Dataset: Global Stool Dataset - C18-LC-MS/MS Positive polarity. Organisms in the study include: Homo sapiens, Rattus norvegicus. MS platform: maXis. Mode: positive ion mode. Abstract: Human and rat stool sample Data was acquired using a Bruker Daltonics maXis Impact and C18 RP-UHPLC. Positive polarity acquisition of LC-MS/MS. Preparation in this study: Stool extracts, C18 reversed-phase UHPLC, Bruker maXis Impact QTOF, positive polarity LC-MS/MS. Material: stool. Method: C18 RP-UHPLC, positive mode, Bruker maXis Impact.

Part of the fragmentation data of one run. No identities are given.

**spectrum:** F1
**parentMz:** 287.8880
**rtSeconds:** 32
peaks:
(214.0853 : 100), (229.1094 : 95), (244.0962 : 72), (195.1126 : 64), (211.1046 : 56), (174.0891 : 56), (173.1276 : 55), (121.0672 : 54)
(215.0915 : 54), (136.0757 : 52)
$$$$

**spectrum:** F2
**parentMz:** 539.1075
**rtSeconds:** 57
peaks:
(347.0432 : 100), (181.0724 : 92), (165.0535 : 54), (185.0122 : 35), (197.0248 : 34), (184.0058 : 32), (365.0536 : 30), (348.0464 : 27)
(305.0289 : 26), (319.0459 : 19)
$$$$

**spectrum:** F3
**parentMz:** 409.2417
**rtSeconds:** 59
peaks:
(213.1234 : 100), (169.1328 : 36), (197.0654 : 24), (188.0700 : 22), (278.0916 : 21), (232.0796 : 19), (181.0710 : 18), (163.0414 : 17)
(165.0550 : 16), (205.0982 : 16)
$$$$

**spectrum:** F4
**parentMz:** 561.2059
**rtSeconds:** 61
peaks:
(188.0702 : 100), (205.0966 : 25), (146.0591 : 14), (189.0732 : 12), (159.0921 : 5), (206.1004 : 4), (144.0806 : 4), (147.0616 : 3)
(170.0600 : 2)
$$$$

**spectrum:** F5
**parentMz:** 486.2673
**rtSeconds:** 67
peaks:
(163.0365 : 100), (188.0709 : 88), (155.0788 : 35), (195.1105 : 30), (165.0540 : 27), (177.0563 : 22), (205.1016 : 22), (127.0405 : 21)
(192.0647 : 20), (245.1128 : 20)
$$$$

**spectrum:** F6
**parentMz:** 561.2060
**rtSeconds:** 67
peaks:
(188.0703 : 100), (205.0972 : 34), (189.0733 : 14), (146.0601 : 14), (163.0384 : 4), (159.0903 : 4), (144.0788 : 4), (206.1040 : 4)
(132.0802 : 3), (170.0587 : 3)
$$$$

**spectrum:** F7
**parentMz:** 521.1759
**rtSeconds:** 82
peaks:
(167.0818 : 100), (347.1252 : 38), (273.1205 : 37), (163.0363 : 28), (476.1942 : 21), (197.1281 : 17), (256.1114 : 17), (416.2388 : 16)
(519.2379 : 16), (296.1570 : 15)
$$$$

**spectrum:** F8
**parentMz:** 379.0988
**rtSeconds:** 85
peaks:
(345.0288 : 100), (379.0988 : 38), (317.0325 : 28), (346.0341 : 27), (377.1643 : 24), (317.1008 : 22), (185.0930 : 22), (360.1534 : 21)
(134.0601 : 20), (221.1320 : 19)
$$$$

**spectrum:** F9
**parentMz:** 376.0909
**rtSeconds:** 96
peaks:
(165.0555 : 100), (345.0279 : 92), (123.0450 : 76), (219.0233 : 31), (221.0086 : 26), (317.0324 : 22), (318.0375 : 15), (274.0318 : 15)
(289.0369 : 14), (239.0199 : 14)
$$$$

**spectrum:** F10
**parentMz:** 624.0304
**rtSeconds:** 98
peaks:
(622.0289 : 100), (540.0041 : 17), (477.9903 : 6), (558.0164 : 5), (455.9860 : 4), (475.9921 : 4), (393.9706 : 3), (624.0308 : 3)
(415.9740 : 2), (413.9736 : 2)
$$$$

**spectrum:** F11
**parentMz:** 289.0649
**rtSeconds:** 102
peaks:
(258.0735 : 100), (123.0429 : 82), (198.0537 : 77), (221.0127 : 72), (273.0981 : 71), (212.0687 : 64), (165.0513 : 41), (230.0851 : 40)
(185.0089 : 33), (201.0528 : 32)
$$$$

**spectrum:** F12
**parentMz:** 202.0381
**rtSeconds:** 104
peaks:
(123.0438 : 100), (160.9905 : 55), (184.9889 : 52), (179.0019 : 42), (124.0454 : 41), (147.9803 : 25), (154.0084 : 25), (197.0123 : 23)
(161.9947 : 22), (113.9620 : 21)
$$$$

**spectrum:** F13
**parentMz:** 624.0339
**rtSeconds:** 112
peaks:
(622.0292 : 100), (540.0059 : 11), (558.0143 : 6), (477.9881 : 5), (393.9697 : 4), (455.9860 : 3), (475.9943 : 3), (413.9737 : 2)
(624.0333 : 2), (415.9722 : 2)
$$$$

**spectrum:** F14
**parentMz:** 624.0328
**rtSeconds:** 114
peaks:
(622.0289 : 100), (540.0054 : 14), (558.0172 : 5), (477.9871 : 4), (393.9680 : 3), (624.0317 : 3), (475.9916 : 3), (455.9880 : 3)
(289.9407 : 3), (415.9724 : 2)
$$$$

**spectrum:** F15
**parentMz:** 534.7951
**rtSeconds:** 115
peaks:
(283.0586 : 100), (137.0225 : 46), (163.0363 : 39), (241.0489 : 34), (301.0691 : 32), (242.0567 : 32), (213.1245 : 31), (165.0555 : 26)
(255.0663 : 24), (184.1164 : 22)
$$$$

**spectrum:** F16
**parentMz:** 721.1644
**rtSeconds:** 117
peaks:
(365.0536 : 100), (347.0436 : 40), (366.0574 : 15), (165.0543 : 14), (185.0131 : 11), (305.0324 : 10), (348.0473 : 6), (367.0536 : 5)
(329.0291 : 5), (365.1224 : 4)
$$$$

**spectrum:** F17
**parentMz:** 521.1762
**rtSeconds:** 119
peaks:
(167.0802 : 100), (278.1543 : 40), (269.0401 : 38), (169.0155 : 38), (476.1978 : 36), (273.1235 : 34), (519.2316 : 33), (123.0447 : 30)
(230.0861 : 29), (342.1516 : 26)
$$$$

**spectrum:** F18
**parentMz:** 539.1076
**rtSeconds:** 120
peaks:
(347.0436 : 100), (165.0551 : 58), (305.0283 : 57), (365.0563 : 38), (185.0112 : 37), (329.0259 : 26), (166.0593 : 21), (123.0485 : 21)
(348.0407 : 20), (120.0797 : 19)
$$$$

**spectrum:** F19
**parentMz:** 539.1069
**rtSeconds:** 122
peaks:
(347.0436 : 100), (165.0543 : 51), (180.0663 : 49), (365.0537 : 39), (167.0799 : 37), (184.0062 : 35), (305.0313 : 33), (366.1313 : 30)
(539.1050 : 27), (376.2212 : 23)
$$$$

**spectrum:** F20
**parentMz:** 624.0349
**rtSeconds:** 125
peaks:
(622.0294 : 100), (540.0049 : 14), (477.9883 : 6), (558.0159 : 5), (455.9905 : 3), (393.9696 : 3), (624.0316 : 3), (415.9719 : 2)
(475.9913 : 2), (289.9437 : 2)
$$$$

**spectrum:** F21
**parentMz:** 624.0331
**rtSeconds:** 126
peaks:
(622.0295 : 100), (540.0043 : 16), (477.9888 : 6), (558.0142 : 6), (624.0350 : 4), (393.9680 : 4), (415.9723 : 4), (475.9929 : 4)
(455.9853 : 3), (541.0063 : 3)
$$$$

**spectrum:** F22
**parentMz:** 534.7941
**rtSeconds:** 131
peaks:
(213.1222 : 100), (283.0601 : 81), (325.0685 : 76), (222.1093 : 67), (380.2281 : 60), (294.1868 : 47), (163.0375 : 43), (310.1809 : 40)
(486.2607 : 39), (283.1804 : 39)
$$$$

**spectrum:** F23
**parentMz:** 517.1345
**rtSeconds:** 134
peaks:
(163.0378 : 100), (167.0788 : 22), (187.1087 : 22), (201.1217 : 21), (283.0616 : 18), (135.0409 : 18), (188.1094 : 16), (255.0631 : 14)
(123.0662 : 13), (312.0995 : 13)
$$$$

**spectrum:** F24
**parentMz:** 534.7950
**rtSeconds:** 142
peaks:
(213.1229 : 100), (283.0612 : 79), (486.2645 : 75), (195.1115 : 54), (310.1765 : 50), (283.1740 : 47), (163.0386 : 45), (380.2273 : 39)
(127.0874 : 36), (325.0695 : 36)
$$$$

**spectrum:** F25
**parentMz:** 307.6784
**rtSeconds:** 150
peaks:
(163.0389 : 100), (273.0256 : 37), (136.0748 : 31), (157.0799 : 31), (117.0308 : 30), (207.0703 : 28), (135.0453 : 27), (255.0138 : 26)
(306.1697 : 24), (185.1050 : 24)
$$$$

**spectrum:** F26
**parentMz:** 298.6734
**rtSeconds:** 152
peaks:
(197.1269 : 100), (158.0892 : 90), (116.0710 : 89), (255.1130 : 88), (160.0759 : 83), (224.1365 : 74), (137.0610 : 70), (187.1063 : 70)
(175.1195 : 70), (142.0859 : 65)
$$$$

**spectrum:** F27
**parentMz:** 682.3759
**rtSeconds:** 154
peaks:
(169.0959 : 100), (466.2625 : 86), (141.1015 : 52), (682.3741 : 51), (395.2255 : 48), (318.1638 : 43), (622.0285 : 39), (163.0379 : 37)
(217.1187 : 35), (266.1490 : 33)
$$$$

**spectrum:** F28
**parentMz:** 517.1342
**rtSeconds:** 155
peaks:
(163.0390 : 100), (283.0618 : 33), (345.1732 : 27), (226.1182 : 25), (164.0705 : 24), (164.0396 : 24), (130.0508 : 23), (268.1250 : 23)
(145.0286 : 22), (177.0550 : 21)
$$$$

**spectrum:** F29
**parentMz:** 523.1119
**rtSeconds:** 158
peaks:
(347.0444 : 100), (165.0550 : 90), (185.0109 : 85), (365.0530 : 79), (305.0332 : 64), (289.0410 : 58), (163.0361 : 47), (331.0463 : 47)
(523.1097 : 38), (254.1043 : 34)
$$$$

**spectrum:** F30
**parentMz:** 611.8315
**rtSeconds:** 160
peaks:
(155.0816 : 100), (127.0871 : 80), (213.1238 : 56), (252.1332 : 54), (163.0373 : 50), (380.2329 : 40), (126.0543 : 39), (314.1696 : 36)
(310.1693 : 30), (437.2566 : 30)
$$$$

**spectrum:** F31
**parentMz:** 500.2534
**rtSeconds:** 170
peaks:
(163.0399 : 100), (217.1184 : 47), (167.0780 : 41), (147.0409 : 36), (325.1172 : 31), (299.1071 : 30), (166.0839 : 25), (129.0987 : 25)
(145.0278 : 25), (497.1832 : 25)
$$$$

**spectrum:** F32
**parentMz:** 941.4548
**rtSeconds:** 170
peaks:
(611.3385 : 100), (395.2277 : 53), (941.4564 : 48), (725.3419 : 45), (612.3387 : 38), (294.1833 : 35), (726.3466 : 29), (624.2903 : 24)
(295.1822 : 19), (204.0858 : 17)
$$$$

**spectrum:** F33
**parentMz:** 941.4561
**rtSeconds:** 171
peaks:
(611.3370 : 100), (725.3445 : 88), (294.1775 : 72), (395.2273 : 62), (726.3511 : 40), (941.4497 : 38), (377.2171 : 32), (612.3475 : 30)
(624.3006 : 27), (217.1181 : 24)
$$$$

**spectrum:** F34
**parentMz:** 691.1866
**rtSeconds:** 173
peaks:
(283.0590 : 100), (325.0704 : 64), (163.0402 : 56), (301.0705 : 45), (137.0220 : 39), (213.1216 : 32), (177.0531 : 30), (457.1068 : 27)
(233.0441 : 25), (255.0642 : 24)
$$$$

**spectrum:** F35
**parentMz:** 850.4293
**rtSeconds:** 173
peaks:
(486.2182 : 100), (850.4297 : 23), (487.2205 : 17), (266.1481 : 16), (337.2234 : 10), (372.0652 : 8), (389.1635 : 8), (267.1551 : 6)
(204.0851 : 6), (682.3443 : 5)
$$$$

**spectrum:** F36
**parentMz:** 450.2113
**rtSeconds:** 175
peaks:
(195.0648 : 100), (151.0388 : 26), (196.0685 : 14), (177.0546 : 7), (391.1412 : 6), (163.0363 : 6), (257.0943 : 4), (213.0834 : 4)
(145.0296 : 4), (191.1040 : 3)
$$$$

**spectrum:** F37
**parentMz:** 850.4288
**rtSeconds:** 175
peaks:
(486.2184 : 100), (487.2233 : 29), (850.4289 : 28), (462.2638 : 16), (169.0969 : 14), (365.2187 : 12), (266.1505 : 10), (779.3910 : 8)
(294.1822 : 8), (682.3452 : 8)
$$$$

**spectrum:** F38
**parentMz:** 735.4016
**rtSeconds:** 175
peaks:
(371.1912 : 100), (266.1483 : 17), (274.1379 : 17), (169.0951 : 16), (664.3635 : 15), (735.4020 : 14), (163.0384 : 13), (732.1894 : 12)
(394.0484 : 11), (283.0599 : 11)
$$$$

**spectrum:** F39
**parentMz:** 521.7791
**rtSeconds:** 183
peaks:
(187.1076 : 100), (129.1017 : 49), (519.2166 : 32), (121.0824 : 30), (249.0860 : 29), (136.0748 : 27), (279.1334 : 27), (141.0636 : 25)
(163.0389 : 24), (201.1244 : 23)
$$$$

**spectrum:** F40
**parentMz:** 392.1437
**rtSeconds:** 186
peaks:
(216.0862 : 100), (300.1090 : 79), (227.0713 : 40), (163.0400 : 31), (240.0899 : 31), (120.0817 : 30), (231.1119 : 29), (390.1640 : 28)
(189.1021 : 28), (345.0310 : 26)
$$$$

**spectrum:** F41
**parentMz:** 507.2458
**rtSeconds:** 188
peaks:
(203.1196 : 100), (158.0975 : 68), (259.1227 : 64), (163.0382 : 61), (315.1328 : 60), (148.0973 : 48), (269.1281 : 42), (254.1182 : 40)
(189.0538 : 37), (195.1189 : 37)
$$$$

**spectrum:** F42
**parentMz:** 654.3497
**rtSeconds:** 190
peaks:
(204.0835 : 100), (163.0365 : 78), (199.1078 : 69), (652.2518 : 63), (171.1084 : 61), (581.3149 : 57), (126.0545 : 54), (282.1479 : 46)
(294.1763 : 43), (228.1314 : 41)
$$$$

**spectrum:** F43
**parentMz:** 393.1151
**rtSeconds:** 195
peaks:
(393.1152 : 100), (375.0985 : 45), (252.0958 : 42), (129.1015 : 38), (104.0523 : 34), (150.0933 : 30), (120.0796 : 29), (212.1056 : 29)
(182.0761 : 28), (391.1980 : 27)
$$$$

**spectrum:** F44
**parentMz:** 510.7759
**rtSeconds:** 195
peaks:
(187.1065 : 100), (136.0745 : 79), (163.0364 : 40), (249.1559 : 39), (255.1422 : 35), (244.1298 : 27), (334.1739 : 25), (143.1199 : 22)
(209.0917 : 22), (356.1521 : 21)
$$$$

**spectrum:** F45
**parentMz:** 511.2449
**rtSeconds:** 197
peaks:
(187.1074 : 100), (136.0751 : 51), (215.1393 : 44), (188.1113 : 32), (249.1626 : 30), (509.2285 : 29), (110.0723 : 28), (265.1139 : 27)
(179.0740 : 25), (508.1945 : 24)
$$$$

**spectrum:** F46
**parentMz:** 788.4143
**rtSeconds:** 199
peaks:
(316.1836 : 100), (788.4160 : 84), (299.1734 : 50), (197.1285 : 37), (282.1399 : 32), (186.0858 : 32), (438.1996 : 32), (169.1305 : 32)
(317.1952 : 31), (669.3505 : 29)
$$$$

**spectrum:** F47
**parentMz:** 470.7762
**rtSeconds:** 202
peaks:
(163.0386 : 100), (221.0812 : 55), (199.1796 : 53), (177.0523 : 31), (137.0577 : 31), (110.0722 : 29), (129.1036 : 27), (226.1202 : 27)
(469.1634 : 26), (468.1725 : 26)
$$$$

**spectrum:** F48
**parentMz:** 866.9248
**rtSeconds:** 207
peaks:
(203.1017 : 100), (287.0555 : 59), (387.1859 : 45), (581.2898 : 31), (296.1618 : 21), (533.1031 : 19), (682.3430 : 18), (163.0382 : 18)
(204.1026 : 18), (247.0585 : 17)
$$$$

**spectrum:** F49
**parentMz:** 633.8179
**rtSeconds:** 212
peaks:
(187.1068 : 100), (279.0210 : 58), (187.0720 : 47), (163.0381 : 46), (632.2355 : 38), (444.1570 : 32), (285.0216 : 29), (211.1409 : 28)
(177.0544 : 27), (347.1190 : 26)
$$$$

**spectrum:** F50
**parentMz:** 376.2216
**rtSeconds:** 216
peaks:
(233.1647 : 100), (376.2211 : 30), (234.1676 : 24), (235.1442 : 22), (188.0723 : 16), (279.1723 : 9), (280.1750 : 9), (215.1410 : 9)
(148.0770 : 8), (165.1000 : 7)
$$$$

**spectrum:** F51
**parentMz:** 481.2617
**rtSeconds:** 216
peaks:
(481.2597 : 100), (165.0547 : 12), (177.0535 : 11), (163.0380 : 9), (129.1029 : 9), (120.0792 : 8), (116.0707 : 7), (479.1696 : 6)
(252.1213 : 6), (144.0827 : 5)
$$$$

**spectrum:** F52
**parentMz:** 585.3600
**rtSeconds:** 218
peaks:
(585.3633 : 100), (233.1644 : 62), (457.2363 : 47), (129.1022 : 42), (301.1159 : 39), (300.1173 : 39), (120.0810 : 38), (258.1043 : 36)
(147.1103 : 35), (187.1425 : 35)
$$$$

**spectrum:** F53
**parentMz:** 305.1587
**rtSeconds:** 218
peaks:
(169.1329 : 100), (180.0997 : 68), (197.1269 : 66), (177.0537 : 57), (160.0759 : 47), (134.0614 : 45), (112.0847 : 42), (145.0275 : 42)
(176.0666 : 37), (258.1062 : 32)
$$$$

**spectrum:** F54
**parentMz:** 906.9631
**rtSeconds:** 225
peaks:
(217.1174 : 100), (519.2881 : 60), (318.1646 : 46), (611.3381 : 45), (294.1790 : 28), (683.3039 : 25), (391.2316 : 25), (395.2273 : 21)
(520.2933 : 20), (323.1663 : 19)
$$$$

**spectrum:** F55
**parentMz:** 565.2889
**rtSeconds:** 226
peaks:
(565.2836 : 100), (213.1210 : 42), (163.0360 : 20), (391.0846 : 17), (129.0984 : 11), (563.2929 : 11), (379.0788 : 11), (562.2985 : 11)
(409.0862 : 10), (427.1024 : 10)
$$$$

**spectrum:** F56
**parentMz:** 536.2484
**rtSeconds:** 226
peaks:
(251.0912 : 100), (252.0952 : 19), (163.0409 : 15), (281.0429 : 11), (536.2427 : 11), (183.0649 : 11), (157.1326 : 9), (175.0387 : 9)
(534.2286 : 8), (120.0844 : 7)
$$$$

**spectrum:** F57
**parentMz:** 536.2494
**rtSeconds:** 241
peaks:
(251.0903 : 100), (252.0965 : 18), (536.2428 : 17), (136.0766 : 11), (534.3032 : 11), (173.1284 : 11), (207.0641 : 10), (163.0363 : 10)
(533.2378 : 9), (534.2450 : 9)
$$$$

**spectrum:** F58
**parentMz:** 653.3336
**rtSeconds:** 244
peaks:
(653.3364 : 100), (163.0395 : 20), (215.1354 : 20), (329.1721 : 19), (651.2821 : 18), (347.1811 : 17), (177.0534 : 14), (217.1191 : 14)
(138.0571 : 13), (314.1680 : 13)
$$$$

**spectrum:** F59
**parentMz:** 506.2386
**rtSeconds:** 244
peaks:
(251.0910 : 100), (506.2441 : 19), (165.0559 : 18), (252.0933 : 18), (123.0431 : 11), (147.0446 : 11), (150.0900 : 10), (253.0971 : 9)
(207.0646 : 8), (175.0409 : 8)
$$$$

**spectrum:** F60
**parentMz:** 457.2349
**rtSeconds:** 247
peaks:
(457.2332 : 100), (163.0378 : 63), (215.1383 : 42), (136.0718 : 41), (205.0931 : 34), (183.1146 : 32), (187.0987 : 32), (249.1566 : 28)
(216.1396 : 27), (120.0827 : 27)
$$$$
